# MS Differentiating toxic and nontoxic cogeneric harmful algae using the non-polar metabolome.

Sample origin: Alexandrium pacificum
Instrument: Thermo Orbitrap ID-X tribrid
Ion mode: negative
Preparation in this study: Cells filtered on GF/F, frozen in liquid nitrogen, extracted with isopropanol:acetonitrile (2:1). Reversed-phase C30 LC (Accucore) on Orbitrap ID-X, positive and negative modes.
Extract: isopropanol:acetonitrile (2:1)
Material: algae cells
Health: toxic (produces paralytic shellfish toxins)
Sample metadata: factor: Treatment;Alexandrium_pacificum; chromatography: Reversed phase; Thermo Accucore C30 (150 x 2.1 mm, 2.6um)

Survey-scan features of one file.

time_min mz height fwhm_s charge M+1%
2.14 386.270 1.8e5 3 - -
2.14 173.435 1.8e5 9 - -
2.14 417.241 1.5e5 3 - -
2.14 599.416 1.5e5 8 - -
2.14 439.286 1.4e5 7 - -
2.14 353.215 1.4e5 4 - -
2.14 541.376 1.3e5 24 - -
2.14 613.432 1.3e5 23 - -
2.14 753.404 1.2e5 4 - -
2.14 414.331 1.2e5 14 - -
2.14 377.237 1.2e5 6 - -
2.14 597.400 1.1e5 23 - -
2.14 493.354 1.1e5 9 - -
2.14 543.391 1.0e5 13 - -
2.14 624.456 9.3e4 3 - -
2.14 571.421 9.0e4 16 - -
2.15 719.257 4.0e5 4 1 52
2.15 495.370 3.4e5 7 1 31
2.15 581.405 2.6e5 6 - -
2.15 421.332 2.6e5 4 1 32
2.15 427.307 2.3e5 7 - -
2.15 511.365 2.3e5 15 1 37
2.15 833.437 1.9e5 3 1 61
2.15 625.432 1.8e5 12 1 32
2.15 585.437 1.6e5 9 - -
2.15 537.381 1.6e5 9 - -
2.15 787.477 1.5e5 3 - -
2.15 421.275 1.3e5 4 - -
2.15 681.493 1.3e5 5 - -
2.15 399.348 1.2e5 10 - -
2.15 669.184 1.2e5 3 - -
2.15 325.184 1.2e5 6 - -
2.15 637.432 1.1e5 25 - -
2.15 569.022 1.1e5 10 - -
2.15 596.424 1.1e5 16 - -
2.15 621.437 1.1e5 12 - -
2.15 610.440 9.4e4 8 - -
2.15 497.291 8.8e4 7 - -
2.16 525.381 4.5e5 7 1 25
2.16 451.343 4.2e5 4 1 27
2.16 539.396 4.0e5 13 1 37
2.16 558.192 4.0e5 3 1 30
2.16 527.397 3.3e5 12 1 28
2.16 413.364 3.1e5 4 - -
2.16 868.459 2.6e5 3 - -
2.16 569.405 2.6e5 8 1 48
2.16 399.312 2.5e5 8 - -
2.16 498.389 1.6e5 17 - -
2.16 485.349 1.6e5 6 - -
2.16 401.270 1.5e5 3 - -
2.16 611.416 1.5e5 13 - -
2.16 697.489 1.4e5 14 - -
2.16 683.474 1.4e5 16 - -
2.16 557.405 1.2e5 14 - -
2.16 466.131 1.1e5 3 - -
2.16 323.259 1.1e5 5 - -
2.16 607.421 1.1e5 12 - -
2.16 654.467 1.0e5 10 - -
2.16 564.338 9.1e4 3 - -
2.16 705.404 8.9e4 4 - -
2.16 353.306 4.7e5 4 - -
2.16 831.539 3.4e5 3 - -
2.16 170.833 2.9e5 6 - -
2.16 471.370 2.9e5 8 1 43
2.16 671.267 2.6e5 3 - -
2.16 442.362 2.4e5 5 - -
2.16 861.468 2.2e5 5 1 43
2.16 168.836 2.0e5 8 - -
2.16 500.271 1.9e5 3 - -
2.16 172.830 1.6e5 6 - -
2.16 373.010 1.5e5 68 - -
2.16 651.447 1.2e5 18 - -
2.16 725.484 1.2e5 4 - -
2.16 697.453 1.1e5 8 - -
2.16 669.458 1.1e5 23 - -
2.16 593.406 9.7e4 8 - -
2.16 351.008 8.9e4 25 - -
2.17 474.272 3.2e5 4 - -
2.17 564.344 3.0e5 3 1 40
2.17 423.291 2.5e5 7 - -
2.17 548.382 2.3e5 4 - -
2.17 355.321 2.3e5 4 - -
2.17 737.517 2.1e5 3 - -
2.17 755.419 1.9e5 3 1 58
2.17 510.268 1.8e5 6 - -
2.17 1447.832 1.6e5 2 1 100
2.17 551.397 1.5e5 21 - -
2.17 395.263 1.3e5 3 - -
2.17 903.440 1.3e5 4 - -
2.17 527.300 1.2e5 3 - -
2.17 451.002 1.2e5 17 - -
2.17 521.386 1.2e5 19 - -
2.17 683.510 1.1e5 3 - -
2.17 566.414 1.0e5 4 - -
2.18 747.367 3.3e5 4 2 92
2.18 918.990 3.3e5 3 - -
2.18 399.254 2.3e5 3 - -
2.18 991.528 2.1e5 8 1 64
2.18 989.512 1.6e5 3 - -
2.18 543.428 1.4e5 12 - -
2.18 1726.066 1.2e5 3 - -
2.18 505.354 1.1e5 3 - -
2.18 174.829 1.0e5 2 - -
2.18 489.302 9.7e4 3 - -
2.18 514.421 9.5e4 6 - -
2.18 332.998 9.4e4 9 - -
2.19 439.274 2.1e5 5 - -
2.19 1039.092 1.4e5 4 - -
2.19 961.517 1.2e5 4 - -
2.19 879.478 9.1e4 3 - -
2.20 369.207 3.9e5 3 - -
2.20 413.339 3.6e5 4 1 27
2.20 562.323 2.5e5 3 - -
2.20 401.143 2.2e5 4 - -
2.20 499.401 2.0e5 11 1 37
2.20 291.008 1.6e5 21 - -
2.20 755.426 1.2e5 3 - -
2.20 204.989 1.1e5 22 - -
2.20 426.367 9.9e4 8 - -
2.20 625.341 8.8e4 11 - -
2.21 301.217 3.0e5 3 - -
2.21 560.380 2.9e5 4 - -
2.21 725.376 1.5e5 2 - -
2.21 1727.072 1.2e5 3 - -
2.21 748.369 1.1e5 5 - -
2.21 337.029 1.0e5 12 - -
2.21 483.300 1.0e5 4 - -
2.21 401.005 9.3e4 12 - -
2.22 563.343 5.3e5 3 - -
2.22 703.338 1.9e5 3 - -
2.23 429.265 2.6e5 3 1 33
2.23 594.349 2.2e5 3 - -
2.23 520.387 2.1e5 3 - -
2.23 708.888 1.9e5 3 - -
2.23 748.431 1.8e5 2 - -
2.23 653.373 1.2e5 6 - -
2.23 803.426 1.1e5 3 - -
2.23 567.299 1.1e5 7 - -
2.23 641.372 9.2e4 5 - -
2.24 383.259 3.8e5 4 1 31
2.24 394.273 2.9e5 3 - -
2.24 358.296 1.9e5 3 - -
2.24 939.130 1.6e5 3 - -
2.24 472.290 1.4e5 4 - -
2.24 1756.113 1.3e5 4 1 109
2.24 396.270 1.1e5 3 - -
2.24 339.232 1.1e5 4 - -
2.24 853.478 1.1e5 4 - -
2.24 718.379 8.8e4 3 - -
2.25 843.454 5.4e5 5 1 53
2.25 355.285 4.3e5 7 1 19
2.25 518.280 3.8e5 3 - -
2.25 658.372 3.8e5 4 1 49
2.25 490.376 3.5e5 3 1 23
2.25 816.512 3.3e5 4 1 43
2.25 1053.107 2.3e5 3 - -
2.25 365.236 1.5e5 3 - -
2.25 378.142 1.4e5 3 - -
2.25 543.289 1.2e5 3 - -
2.25 427.267 1.1e5 4 - -
2.25 276.992 1.0e5 29 - -
2.26 511.305 3.2e5 3 1 26
2.26 667.408 1.9e5 2 - -
2.26 926.600 1.4e5 3 1 69
2.26 192.989 1.3e5 15 - -
2.26 676.362 1.0e5 3 - -
2.26 482.350 9.9e4 3 - -
2.26 300.992 9.2e4 9 - -
2.27 720.490 3.2e5 3 1 47
2.27 641.406 1.8e5 3 - -
2.27 277.218 1.7e5 4 - -
2.27 478.391 1.6e5 3 - -
2.27 447.308 1.5e5 6 - -
2.27 769.454 1.3e5 16 - -
2.27 345.104 1.3e5 22 - -
2.27 212.911 1.2e5 9 - -
2.27 241.011 1.1e5 4 - -
2.27 273.017 1.1e5 18 - -
2.27 797.472 8.9e4 2 - -
2.27 882.574 8.8e4 3 - -
2.27 417.017 8.8e4 6 - -
2.27 581.366 8.7e4 5 - -
2.28 384.312 5.0e5 3 1 18
2.28 629.322 4.3e5 4 1 32
2.28 784.522 4.1e5 4 1 55
2.28 655.388 1.3e5 12 - -
2.28 250.995 1.1e5 15 - -
2.28 667.409 3.3e5 2 2 81
2.28 454.362 2.7e5 15 - -
2.28 622.417 1.9e5 4 - -
2.28 1335.827 1.7e5 3 1 97
2.28 437.023 1.6e5 9 - -
2.28 323.013 1.5e5 9 - -
2.28 305.023 1.1e5 9 - -
2.28 435.007 1.0e5 18 - -
2.28 325.275 1.0e5 15 - -
2.28 684.388 9.7e4 3 - -
2.29 672.388 2.6e5 4 1 41
2.29 729.491 2.5e5 4 1 47
2.29 827.459 1.9e5 8 - -
